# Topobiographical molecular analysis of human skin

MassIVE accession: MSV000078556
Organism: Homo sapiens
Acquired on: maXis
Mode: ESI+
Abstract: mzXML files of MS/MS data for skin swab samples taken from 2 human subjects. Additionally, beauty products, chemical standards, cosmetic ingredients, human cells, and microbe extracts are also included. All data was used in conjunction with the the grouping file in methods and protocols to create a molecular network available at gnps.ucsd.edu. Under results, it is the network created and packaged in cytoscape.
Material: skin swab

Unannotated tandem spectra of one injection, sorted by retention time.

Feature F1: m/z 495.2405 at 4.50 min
strong (>30%): 495.2415
medium (5-30%): 175.1298 251.1647 261.1087 479.2654 492.2627 493.2328 493.2752
weak (<5%): 145.0664 153.0958 188.0846 193.0660 225.1232 237.1431 307.0901 340.0867 356.1918 486.6502

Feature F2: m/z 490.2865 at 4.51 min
strong (>30%): 147.0453 365.1969
medium (5-30%): 101.0073 101.0419 103.0200 145.0667 189.0919 191.0732 227.1245 233.1157 235.0994 261.1098 277.1419 299.1440 321.1721 366.1989 469.2415 470.2455

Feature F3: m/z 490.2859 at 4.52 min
strong (>30%): 365.1981
medium (5-30%): 103.0196 145.0685 147.0457 151.0707 189.0945 191.0715 227.1265 228.1268 233.1198 235.0988 277.1467 323.1510 366.2006 469.2399 470.2435 471.2486 490.2828

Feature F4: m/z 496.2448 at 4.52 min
strong (>30%): 261.1094 496.2431
medium (5-30%): 95.0863 139.0408 148.1186 161.0977 171.1040 172.0806 177.0936 193.1584 210.1062 233.0795 289.1457 336.1377 415.2457 441.2973 463.3081 493.2461

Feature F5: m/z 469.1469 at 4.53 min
strong (>30%): 469.1460
medium (5-30%): 261.1079
weak (<5%): 95.0805 119.0864 151.0690 213.1024 240.0942 247.1571 277.1877 298.1362 298.1671 325.1551 335.1615 433.2895 435.2720 436.6589 460.2554 467.2561

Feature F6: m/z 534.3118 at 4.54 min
strong (>30%): 147.0463 409.2241 534.3109
medium (5-30%): 101.0405 103.0187 145.0677 160.9907 189.0916 191.0739 233.1178 234.1209 235.0994 279.1240 323.1458 351.1797 367.1750 410.2257 411.2258

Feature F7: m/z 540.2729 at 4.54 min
strong (>30%): 538.2994 540.2698
medium (5-30%): 105.0370 121.0629 147.0449 149.0954 198.1153 261.0979 265.1614 276.0485 333.1699 413.2305 456.5521 507.5031 523.2150 525.2793 537.2539 538.3368

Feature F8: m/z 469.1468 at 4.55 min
strong (>30%): 469.1465
medium (5-30%): 261.1073 466.2458 467.2615
weak (<5%): 123.0809 209.1103 209.1534 219.1378 221.1999 227.1282 233.0807 262.1149 291.1505 377.2401 419.2784 421.2430 435.2693 437.2408

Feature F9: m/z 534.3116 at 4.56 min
strong (>30%): 147.0471 409.2208 410.2275 534.3131
medium (5-30%): 103.0205 145.0631 189.0938 191.0725 193.0660 213.1111 235.0986 273.1864 279.1241 293.1691 327.1745 478.2875 531.2905 532.3258

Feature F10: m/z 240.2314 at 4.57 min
strong (>30%): 105.0325 163.0745 240.2307
medium (5-30%): 164.0752
weak (<5%): 106.0328 109.0687 117.0907 123.0446 131.0819 148.1065 159.0843 181.1157 188.0765 199.0090 215.0135 219.0937 220.1293 237.0968

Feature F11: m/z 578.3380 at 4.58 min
strong (>30%): 147.0461 191.0744 337.1014 453.2503 454.2523 578.3368
medium (5-30%): 103.0197 145.0672 235.0987 261.1092 277.1433 279.1247 338.1043 365.1365 381.1927 411.2044 441.2033 455.2571

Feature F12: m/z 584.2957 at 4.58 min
strong (>30%): 584.2953
medium (5-30%): 109.1019 123.0838 124.0797 135.0817 141.0643 147.0483 147.1138 177.1139 184.0898 234.1491 261.1076 271.2108 311.1905 361.2338 379.2082 401.2307 581.2753

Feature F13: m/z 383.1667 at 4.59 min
strong (>30%): 383.1657
medium (5-30%): 109.0666 119.0848 121.0973 139.1135 161.1004 177.1271 199.1352 221.1212 227.1323 241.1387 267.1152 310.0936 323.1427 347.2126 366.2054 381.1989 381.2561

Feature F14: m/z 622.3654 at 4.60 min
strong (>30%): 147.0456 497.2746 622.3661
medium (5-30%): 101.0436 103.0198 137.0972 151.0215 191.0717 235.0961 279.1204 323.1512 365.1334 365.2040 383.1624 455.2205 498.2787 499.2746 619.3851

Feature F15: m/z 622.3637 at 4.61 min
strong (>30%): 147.0446 497.2749 622.3649
medium (5-30%): 101.0033 191.0731 192.0749 235.0970 279.1239 323.1528 337.1023 365.1374 365.1983 383.1646 389.2352 455.2282 498.2756 499.2772 620.3866

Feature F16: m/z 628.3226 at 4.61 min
strong (>30%): 142.0981 147.0453 235.0965 265.1680 409.2527 612.3491 625.3150 628.3204
medium (5-30%): 111.0434 169.0971 195.0990 275.0518 293.1692 299.1807 321.1096 327.0868 396.7314 527.2980

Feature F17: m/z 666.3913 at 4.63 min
strong (>30%): 541.3019 666.3878
medium (5-30%): 95.0852 103.0200 123.0764 133.0837 147.0456 153.0885 157.0991 177.0928 189.0910 191.0717 321.1665 323.1496 353.2244 365.1386 500.2579 542.3021

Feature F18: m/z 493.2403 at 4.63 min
strong (>30%): 493.2393
medium (5-30%): 109.1006 165.0675 168.1006 209.1497 227.1248 251.1613 262.1881 305.1398 307.1758 317.1620 351.2673 394.7025 412.2087 455.2647 475.2227 491.2435 491.2975

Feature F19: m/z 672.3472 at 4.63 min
strong (>30%): 103.0194 125.0911 129.0672 138.0650 179.1066 670.2734 672.3445
medium (5-30%): 133.1018 147.0493 215.1301 223.1023 227.1383 308.1711 315.0462 635.3652 656.0959 669.2742 669.3798

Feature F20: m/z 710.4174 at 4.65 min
strong (>30%): 365.1361 585.3270 710.4142
medium (5-30%): 103.0165 133.1008 135.0794 147.0474 191.0702 235.1001 265.1485 279.1223 366.1356 375.2171 455.2348 507.2940 586.3187 587.3452 676.4172

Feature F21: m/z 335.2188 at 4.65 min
strong (>30%): 335.2154
medium (5-30%): 95.0456 106.0378 149.0564 150.0608 167.0710 188.0982 201.1124 205.0449 208.0393 218.0678 221.1496 222.0997 237.1002 239.1465 253.0872 317.2067 333.1641

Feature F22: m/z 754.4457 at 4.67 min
strong (>30%): 754.4415
medium (5-30%): 147.0466 195.1157 205.0952 273.1471 279.1248 320.1910 323.1499 424.9070 459.3730 557.2168 565.7674 585.3311 587.3067 629.3558 630.3533 751.4318 752.4434

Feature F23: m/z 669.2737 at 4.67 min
strong (>30%): 669.2689
medium (5-30%): 105.0682 109.0251 121.0979 131.0840 134.0796 141.0719 201.1265 245.1535 257.1455 283.1459 290.1743 345.0093 351.2126 353.1966 617.2964 667.3473 667.4250

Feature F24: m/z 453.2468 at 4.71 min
strong (>30%): 453.2448
medium (5-30%): 125.0969 127.1107 209.1146 227.1280 228.1310 247.1695 271.0829 280.1562 283.1513 344.2709 351.2097 383.2995 451.2614
weak (<5%): 135.1140 195.0350 249.1426 253.1566

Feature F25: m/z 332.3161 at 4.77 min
strong (>30%): 149.0587
medium (5-30%): 105.0329 106.0336 109.1018 121.0672 121.1010 129.0909 150.0638 151.0705 230.1534 250.0912 262.1139 266.0815 279.2331 295.2278 313.1890 323.6974 332.3185

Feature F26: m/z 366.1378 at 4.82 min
strong (>30%): 366.1384
medium (5-30%): 123.0427 125.0947 139.0197 139.0502 163.1116 167.0787 172.0884 181.1317 195.0973 216.2133 227.0423 233.1219 250.1133 311.2149 321.1236 324.0625 347.2506

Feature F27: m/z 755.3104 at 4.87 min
strong (>30%): 755.3070
medium (5-30%): 109.0623 117.0688 129.0675 131.0832 167.0882 171.1142 189.0919 365.1324 415.2445 508.5437 695.3022 753.4015
weak (<5%): 192.0919 253.1588 378.2753 459.2702 694.7139

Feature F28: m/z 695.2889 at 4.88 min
strong (>30%): 365.1346 695.2882
medium (5-30%): 131.0832 149.1292 154.0763 183.1142 203.1332 238.1051 265.1439 305.2530 337.1047 366.1331 377.2397 429.1835 453.8962 484.7262 496.2978 547.1718

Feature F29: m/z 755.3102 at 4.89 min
strong (>30%): 755.3097
medium (5-30%): 131.0821 145.0997 146.1025 155.0855 195.1159 196.1180 365.1351
weak (<5%): 125.0961 133.1017 143.0886 184.0761 193.1303 225.1259 253.1640 415.2290 751.3741 752.4360

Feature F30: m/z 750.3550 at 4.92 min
strong (>30%): 95.0465 117.0691 125.0599 131.0863 155.0869 167.0864 169.0994 195.1133 196.1151 313.1815 373.1969 374.2044 433.2224 613.2837 673.3004 674.3159 747.4409 750.3594

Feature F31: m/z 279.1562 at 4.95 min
strong (>30%): 279.1555
medium (5-30%): 123.0771 143.0808 163.0733 194.1309 214.0756 263.1643 277.1738 277.2157
weak (<5%): 95.0882 102.0931 103.0395 112.0579 161.0133 190.9583 197.0476 197.0811 221.1435

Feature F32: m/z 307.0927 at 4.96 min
strong (>30%): 307.0899
medium (5-30%): 115.0771 117.0906 131.0909 133.0650 143.1046 165.0879 181.1236 193.1212 201.0951 257.1454 273.1694 289.1083 289.1722 291.1978 292.2550 305.1234 305.1681

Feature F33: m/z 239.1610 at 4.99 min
strong (>30%): 105.0318 163.0742 239.1597
medium (5-30%): 106.0345 139.1486 143.0666 164.0756 165.0776 223.1659 237.1051 237.1766
weak (<5%): 107.0474 137.0971 147.1209 157.0121 175.0823 187.1124 216.1050

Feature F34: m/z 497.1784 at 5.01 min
strong (>30%): 497.1779
medium (5-30%): 261.1072 262.1083 295.1933 391.2378 464.3074 477.3149 479.2588 481.3137 495.2920
weak (<5%): 141.0878 215.1066 277.1790 309.1399 323.1503 475.1485 487.7029 495.3354

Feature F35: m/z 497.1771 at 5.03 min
strong (>30%): 261.1064 497.1775
medium (5-30%): 121.0935 141.1267 159.0490 177.1217 192.0864 206.1280 250.1478 325.1512 346.6839 419.4776 430.6883 443.3102 444.3119 494.2632 494.3130 495.2590

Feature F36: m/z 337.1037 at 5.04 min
strong (>30%): 337.1030
medium (5-30%): 335.2168
weak (<5%): 119.0978 123.0772 130.0731 146.1051 159.1218 165.0828 173.0783 173.1201 204.1320 209.0182 225.1649 275.0880 275.1209 279.2319 321.1949 335.1809

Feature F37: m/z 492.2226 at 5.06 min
strong (>30%): 117.0901 149.0581 193.0844 341.0975
medium (5-30%): 105.0323 106.0337 149.0223 150.0606 193.0493 194.0883 211.0971 265.1056 291.1538 342.1049 343.1061 399.1410 459.2791 489.2819

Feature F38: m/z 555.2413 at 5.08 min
strong (>30%): 555.2395
medium (5-30%): 119.0855 131.0849 145.1000 495.2173 521.3370 553.3306
weak (<5%): 91.0529 97.0584 223.1319 227.1270 233.1541 261.1060 317.1734 359.2375 443.2328 503.3788 539.3067

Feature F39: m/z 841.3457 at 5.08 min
strong (>30%): 841.3425
medium (5-30%): 91.0550 105.0685 119.0826 129.0685 155.0810 157.1031 167.0842 175.1097 187.1079 193.1010 221.1281 222.1331 243.1259 279.1749 520.2542 541.2419 601.2690

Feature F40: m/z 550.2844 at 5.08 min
strong (>30%): 173.1304 233.1520 473.2356
medium (5-30%): 117.0648 125.0947 131.0870 174.1327 191.1040 227.1262 234.1555 293.1741 335.2196 337.1055 357.1342 474.2380 513.2950 526.9988 547.3698

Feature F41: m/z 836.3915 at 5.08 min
strong (>30%): 131.0841 151.0730 159.1161 195.1116 279.1759 399.2101 459.2413 579.2750 639.3009 699.3195 763.4253 836.3901
medium (5-30%): 159.0904 173.1332 193.1005 197.1286 339.1956 759.3422

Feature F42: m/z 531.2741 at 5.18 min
strong (>30%): 119.0841
medium (5-30%): 91.0528 105.0686 107.0845 116.0624 117.0701 120.0868 133.0629 135.0774 237.1606 263.1260 264.1320 307.1136 397.1992 411.1759 434.1855 529.3411 531.2725

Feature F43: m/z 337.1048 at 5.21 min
strong (>30%): 335.2181 337.1026
medium (5-30%): 278.2227
weak (<5%): 95.0843 120.0870 125.0680 135.1163 146.9666 152.1109 153.0908 193.1266 195.1072 275.1974 277.2066 299.1323 301.1300 319.0001 321.2101

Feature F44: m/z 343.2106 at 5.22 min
strong (>30%): 105.0329 163.0735
medium (5-30%): 106.0383 164.0776 209.0498 278.2860 308.2944 309.2203
weak (<5%): 111.1171 135.0770 139.1158 153.0936 166.9990 240.0881 265.1807 290.1707 317.1527 341.1738

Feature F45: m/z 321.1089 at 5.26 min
strong (>30%): 321.1086
medium (5-30%): 319.1886
weak (<5%): 105.0701 115.0536 145.1214 151.1072 153.0220 171.1001 176.0828 213.0965 222.1470 243.1709 257.1263 284.1135 292.1554 297.0043 298.1395 318.3294

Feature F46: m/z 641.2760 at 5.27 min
strong (>30%): 641.2752
medium (5-30%): 117.0675 142.0777 191.1059 199.1488 200.1548 437.2073
weak (<5%): 91.0567 130.0730 133.0834 138.0626 143.0825 309.1970 320.1837 442.7537 638.3163 639.2684 639.3600

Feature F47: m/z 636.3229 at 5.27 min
strong (>30%): 199.1445 259.1682 559.2760
medium (5-30%): 129.0685 133.0997 143.0831 145.1012 260.1712 319.1901 320.1987 321.1122 337.1063 499.2440 560.2769 561.2814 599.3549 633.4111 636.3134

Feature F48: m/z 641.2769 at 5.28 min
strong (>30%): 641.2772
medium (5-30%): 199.1468 329.1694
weak (<5%): 105.0731 117.0677 119.0826 132.0853 143.0813 144.0872 190.1142 191.1079 192.0948 200.1522 241.1541 284.1672 331.1764 638.3337 638.3929

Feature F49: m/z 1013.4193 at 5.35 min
strong (>30%): 1013.4213
medium (5-30%): 91.0501 129.0684 133.0661 167.0844 205.1047 213.1211 332.2053 451.2451 511.2648 533.2437 535.2532 593.2707 653.2908 713.3159 773.3344 909.9963 1009.4958

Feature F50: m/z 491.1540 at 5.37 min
strong (>30%): 334.0953
medium (5-30%): 105.0323 149.0590 335.0977 371.0787 475.1049
weak (<5%): 150.0611 160.9900 179.0007 249.0419 267.0533 285.0638 336.0922 345.0628 353.0672 372.0820 389.0901 476.1081

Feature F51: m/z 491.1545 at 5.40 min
strong (>30%): 334.0945
medium (5-30%): 105.0317 149.0585 267.0513 335.0969 371.0787 475.1057 476.1074
weak (<5%): 160.9899 179.0002 197.0074 249.0418 268.0579 285.0628 336.0963 345.0644 372.0787 389.0886

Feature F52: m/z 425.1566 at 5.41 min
strong (>30%): 425.1559
medium (5-30%): 105.0328 125.0968 137.0924 142.1003 149.1073 150.0610 151.1066 159.1042 193.1487 205.1187 251.1833 310.1108 331.2164 334.0998 347.2874 357.1189 423.1983

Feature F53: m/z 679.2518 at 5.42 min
strong (>30%): 337.1027 365.1342
medium (5-30%): 338.1064 365.1902 366.1371 367.1417
weak (<5%): 157.0994 179.0118 221.1288 223.0970 307.1781 339.1146 349.7112 363.2050 367.2456 381.1268 521.2954 677.3920

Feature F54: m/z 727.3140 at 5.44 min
strong (>30%): 727.3156
medium (5-30%): 105.0708 131.0854 141.0706 143.0811 153.0865 159.1159 169.1008 195.1045 225.1604 285.1880 337.1009 338.1120 411.2332 416.0646 447.1675 647.3073 725.2974

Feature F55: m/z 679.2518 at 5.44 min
strong (>30%): 337.1030 365.1343
medium (5-30%): 338.1055 365.2289 366.1388 659.4316 677.3995
weak (<5%): 127.1175 129.0706 137.0716 163.0740 239.1373 314.1681 329.2116 338.2382 366.2325 367.1415 663.4172

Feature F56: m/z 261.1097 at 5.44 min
strong (>30%): 261.1080
medium (5-30%): 125.0959 126.0965 131.0910 141.1233 171.0988 180.1031 189.1128 191.0931 216.1724 225.1918 226.1834 245.7432 259.2823
weak (<5%): 75.9443 91.0549 124.9947 135.1135

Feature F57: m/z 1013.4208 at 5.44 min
strong (>30%): 1013.4153
medium (5-30%): 121.0986 129.0676 133.0651 143.0886 147.0807 185.0973 207.1179 451.2404 533.2425 593.2797 594.2715 653.2980 713.3152 775.3371 833.3574 893.3756 1010.4682

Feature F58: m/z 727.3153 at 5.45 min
strong (>30%): 727.3130
medium (5-30%): 105.0696 107.0872 131.0837 141.0673 143.0863 145.1017 197.1244 225.1620 337.1052 411.2335 570.2642 647.3172
weak (<5%): 127.0749 169.1027 183.1152 412.2359 667.2855

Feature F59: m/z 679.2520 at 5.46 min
strong (>30%): 337.1046 365.1339 366.1375
medium (5-30%): 263.2332 338.1074 367.1375
weak (<5%): 141.0856 259.8658 267.1498 295.2391 338.1748 345.2051 356.2853 361.2301 368.1494 643.4274 661.3591 677.3902

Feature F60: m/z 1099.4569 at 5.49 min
strong (>30%): 1099.4567
medium (5-30%): 119.0853 141.0687 143.0842 235.1463 417.2422 477.2600 559.2657 619.2916 620.2912 679.3107 739.3228 799.3510 859.3682 919.3786 920.3940 979.4138 1095.5215
